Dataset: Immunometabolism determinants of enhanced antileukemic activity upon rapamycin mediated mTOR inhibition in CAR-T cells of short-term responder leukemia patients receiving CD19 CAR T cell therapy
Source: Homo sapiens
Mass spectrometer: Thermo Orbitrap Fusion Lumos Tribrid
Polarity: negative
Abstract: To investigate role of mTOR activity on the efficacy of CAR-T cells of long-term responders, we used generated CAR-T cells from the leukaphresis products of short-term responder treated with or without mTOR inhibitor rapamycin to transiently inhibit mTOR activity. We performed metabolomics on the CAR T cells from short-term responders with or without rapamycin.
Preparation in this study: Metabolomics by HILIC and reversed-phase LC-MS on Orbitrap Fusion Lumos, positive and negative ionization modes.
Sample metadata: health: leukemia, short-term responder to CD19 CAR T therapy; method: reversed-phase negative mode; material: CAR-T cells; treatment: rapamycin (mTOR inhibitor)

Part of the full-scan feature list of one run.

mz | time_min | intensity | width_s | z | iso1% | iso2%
298.8827 | 2.00 | 9.8e4 | 5 | - | - | -
366.8931 | 2.00 | 8.9e4 | 5 | - | - | -
228.9680 | 2.00 | 8.5e4 | 6 | - | - | -
231.8849 | 2.01 | 1.6e5 | 13 | - | - | -
247.9942 | 2.01 | 1.3e5 | 6 | - | - | -
252.9004 | 2.01 | 1.1e5 | 6 | - | - | -
210.9577 | 2.01 | 8.1e4 | 5 | - | - | -
254.8972 | 2.01 | 8.0e4 | 5 | - | - | -
281.9735 | 2.01 | 7.9e4 | 6 | - | - | -
180.0667 | 2.02 | 3.3e5 | 6 | 1 | 14 | -
213.9186 | 2.02 | 1.3e5 | 8 | - | - | -
241.9136 | 2.02 | 1.1e5 | 8 | - | - | -
248.0541 | 2.03 | 1.4e5 | 5 | 1 | 17 | -
117.9286 | 2.06 | 6.9e5 | 71 | - | - | -
658.9865 | 2.06 | 1.7e5 | 15 | 1 | 26 | -
572.0801 | 2.06 | 1.7e5 | 12 | 1 | 19 | -
628.0567 | 2.06 | 1.6e5 | 14 | - | - | -
178.9779 | 2.06 | 9.2e4 | 10 | - | - | -
275.8796 | 2.06 | 9.1e4 | 9 | - | - | -
617.9597 | 2.06 | 9.0e4 | 20 | - | - | -
261.8509 | 2.07 | 4.0e5 | 20 | 1 | 13 | -
118.9268 | 2.07 | 1.8e5 | 8 | 1 | 9 | -
146.9234 | 2.07 | 1.7e5 | 21 | - | - | -
180.8997 | 2.07 | 1.3e5 | 10 | - | - | -
200.9332 | 2.07 | 1.1e5 | 23 | - | - | -
102.9488 | 2.07 | 9.6e4 | 21 | - | - | -
192.9290 | 2.08 | 2.3e5 | 22 | - | - | -
318.0767 | 2.08 | 1.9e5 | 6 | 1 | 16 | -
194.9245 | 2.08 | 9.1e4 | 19 | - | - | -
352.8538 | 2.08 | 5.9e5 | 17 | 1 | 9 | -
607.0782 | 2.08 | 4.0e5 | 17 | 1 | 31 | 6
144.9235 | 2.08 | 4.0e5 | 11 | - | - | -
233.9309 | 2.08 | 3.2e5 | 20 | - | - | -
100.9336 | 2.08 | 3.0e5 | 11 | - | - | -
285.9085 | 2.08 | 2.6e5 | 9 | - | - | -
135.9020 | 2.08 | 2.1e5 | 10 | - | - | -
197.9024 | 2.08 | 2.0e5 | 9 | - | - | -
132.9234 | 2.08 | 1.9e5 | 12 | - | - | -
196.9410 | 2.08 | 1.5e5 | 21 | - | - | -
101.9411 | 2.08 | 1.4e5 | 11 | - | - | -
